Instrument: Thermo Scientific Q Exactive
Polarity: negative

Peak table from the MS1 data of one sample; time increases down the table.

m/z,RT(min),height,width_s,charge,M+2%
205.974,17.52,2.0e5,9,-,-
354.924,17.52,1.6e5,8,-,-
256.921,17.52,1.5e5,5,-,-
268.924,17.52,1.4e5,8,-,-
332.943,17.52,1.1e5,3,-,-
258.986,17.52,9.4e5,12,-,-
306.919,17.52,3.0e5,9,-,-
114.020,17.52,1.4e5,30,-,-
177.983,17.52,1.4e5,14,-,-
250.939,17.52,1.2e5,10,-,-
180.977,17.52,1.2e5,19,-,-
157.123,17.53,6.7e5,43,1,-
87.045,17.53,4.0e5,10,-,-
198.965,17.53,3.4e5,14,-,-
294.903,17.53,3.3e5,10,-,-
244.963,17.53,2.2e5,9,-,-
179.976,17.53,2.2e5,21,-,-
75.008,17.53,7.9e5,14,-,-
201.020,17.53,3.3e5,17,-,-
264.908,17.53,1.8e5,12,-,-
247.976,17.53,1.5e5,10,-,-
152.035,17.53,1.4e5,29,-,-
334.896,17.53,1.3e5,9,-,-
310.877,17.53,1.3e5,5,-,-
128.035,17.54,1.4e5,28,-,-
171.139,17.54,3.8e5,34,-,-
248.960,17.54,3.7e5,9,-,-
181.090,17.55,1.3e5,6,-,-
272.921,17.55,2.2e5,12,-,-
260.892,17.56,1.5e5,30,-,-
222.915,17.56,1.3e5,5,-,-
180.933,17.56,1.3e5,5,-,-
206.950,17.56,1.8e5,12,-,-
151.040,17.56,1.4e5,31,-,-
97.000,17.57,2.1e5,7,-,-
100.004,17.57,1.9e5,9,-,-
144.975,17.57,9.3e5,18,-,-
141.072,17.57,8.5e5,3,-,-
224.916,17.57,3.4e5,19,-,-
87.009,17.57,3.0e5,8,-,-
164.978,17.57,2.0e5,14,-,-
101.061,17.58,5.3e5,13,-,-
244.905,17.58,2.5e5,10,-,-
91.030,17.58,1.8e5,2,-,-
83.025,17.58,7.3e5,2,-,-
95.025,17.58,2.5e5,16,-,-
233.154,17.58,1.4e5,29,-,-
356.904,17.58,1.2e5,5,-,-
112.986,17.59,7.3e5,4,-,-
134.973,17.59,4.7e5,28,-,-
109.041,17.59,3.3e5,8,-,-
107.044,17.59,1.4e5,3,-,-
113.025,17.59,1.2e5,7,-,-
145.051,17.59,1.2e5,4,-,-
182.988,17.59,1.8e5,14,-,-
157.087,17.59,1.5e5,33,-,-
180.952,17.62,2.8e5,31,-,-
178.963,17.62,2.2e5,24,-,-
136.962,17.62,1.6e5,30,-,-
96.938,17.62,2.2e5,1,-,-
101.061,17.63,5.0e5,5,-,-
115.076,17.63,4.9e5,4,1,-
76.970,17.63,3.4e5,7,-,-
158.944,17.64,1.5e5,27,-,-
145.052,17.64,1.1e5,3,-,-
91.030,17.65,2.7e5,2,-,-
85.999,17.65,6.5e5,30,-,-
238.910,17.65,1.1e5,28,-,-
214.939,17.66,2.1e5,29,-,-
91.030,17.66,1.5e5,2,-,-
171.102,17.66,1.4e5,32,-,-
73.029,17.66,8.0e5,20,-,-
129.092,17.66,2.6e5,20,-,-
156.005,17.66,2.0e5,31,-,-
115.076,17.67,4.8e5,19,-,-
87.045,17.67,4.1e5,23,-,-
87.009,17.67,3.0e5,8,-,-
118.952,17.67,3.0e5,17,-,-
255.233,17.67,2.6e5,31,-,-
151.061,17.68,1.7e5,33,-,-
76.970,17.69,3.4e5,3,-,-
101.981,17.69,1.7e5,19,-,-
181.091,17.69,1.1e5,22,-,-
109.041,17.70,3.6e5,8,-,-
83.025,17.70,7.4e5,10,-,-
91.030,17.70,2.3e5,9,-,-
107.036,17.70,1.9e5,18,-,-
227.201,17.70,1.3e5,23,-,-
101.061,17.71,4.6e5,4,-,-
76.970,17.71,3.1e5,3,-,-
194.906,17.71,1.7e5,26,-,-
242.080,17.71,1.2e5,27,-,-
140.965,17.71,2.7e5,3,-,-
129.056,17.72,3.5e5,24,-,-
135.050,17.72,2.8e5,29,-,-
115.007,17.72,1.7e5,25,-,-
124.040,17.72,1.1e5,28,-,-
121.039,17.72,1.1e5,21,-,-
120.038,17.72,5.2e5,27,-,-
100.004,17.72,2.0e5,22,-,-
135.045,17.72,1.5e5,25,-,-
94.030,17.72,1.3e5,29,-,-
99.039,17.73,1.1e5,6,-,-
87.009,17.73,3.0e5,2,-,-
96.940,17.74,2.1e5,5,-,-
95.980,17.75,4.2e5,20,-,-
216.928,17.77,5.3e5,29,-,-
92.975,17.78,3.5e5,23,-,-
98.974,17.78,2.7e5,15,-,-
98.025,17.78,2.4e5,24,-,-
141.069,17.78,6.6e5,2,-,-
87.009,17.78,2.6e5,2,-,-
141.073,17.79,2.9e5,3,-,-
96.938,17.79,2.4e5,4,-,-
159.015,17.79,1.1e5,26,-,-
76.970,17.79,3.4e5,4,-,-
101.061,17.80,4.9e5,11,-,-
101.024,17.81,4.3e5,26,1,-
87.009,17.81,3.1e5,5,-,-
130.087,17.81,2.1e5,31,-,-
122.025,17.81,2.0e5,34,-,-
116.072,17.81,1.5e5,27,-,-
94.972,17.81,1.4e5,28,-,-
156.001,17.81,4.6e5,33,-,-
109.041,17.83,3.5e5,7,-,-
76.970,17.83,3.3e5,2,-,-
97.000,17.83,2.6e5,5,-,-
113.025,17.84,1.2e5,22,-,-
72.993,17.84,1.1e5,23,-,-
112.986,17.84,8.8e5,22,-,-
122.033,17.84,1.7e5,29,-,-
140.964,17.85,7.0e5,6,-,-
96.939,17.85,2.6e5,3,-,-
97.000,17.86,2.6e5,2,-,-
71.013,17.86,1.4e5,30,-,-
76.970,17.87,3.5e5,2,-,-
140.962,17.88,5.7e5,6,-,-
92.975,17.88,3.3e5,5,-,-
101.024,17.89,4.1e5,7,-,-
95.025,17.89,2.1e5,6,-,-
201.025,17.90,8.8e5,31,1,14
109.041,17.91,4.5e5,7,1,-
138.020,17.91,3.5e5,33,-,-
129.056,17.91,3.5e5,7,-,-
96.977,17.91,3.0e5,29,-,-
91.030,17.91,2.3e5,5,-,-
86.025,17.91,2.2e5,31,-,-
82.030,17.91,1.9e5,30,-,-
145.052,17.91,1.2e5,3,-,-
131.071,17.91,1.1e5,29,-,-
267.094,17.92,1.1e5,8,-,-
95.980,17.92,4.6e5,10,-,-
76.970,17.92,3.5e5,4,-,-
129.092,17.93,2.5e5,12,-,-
91.030,17.93,2.0e5,3,-,-
157.005,17.93,1.2e5,27,-,-
174.947,17.94,6.5e5,23,-,-
185.090,17.94,3.1e5,7,-,-
176.936,17.94,2.2e5,16,-,-
85.029,17.94,1.5e5,28,-,-
227.101,17.95,7.2e5,9,-,-
133.014,17.95,2.7e5,20,-,-
194.946,17.96,7.1e5,30,-,-
265.057,17.96,2.2e5,9,-,-
229.080,17.96,2.1e5,9,-,-
143.071,17.96,1.6e5,32,-,-
117.019,17.96,1.3e5,27,-,-
120.035,17.97,1.9e5,29,-,-
105.019,17.97,1.4e5,3,-,-
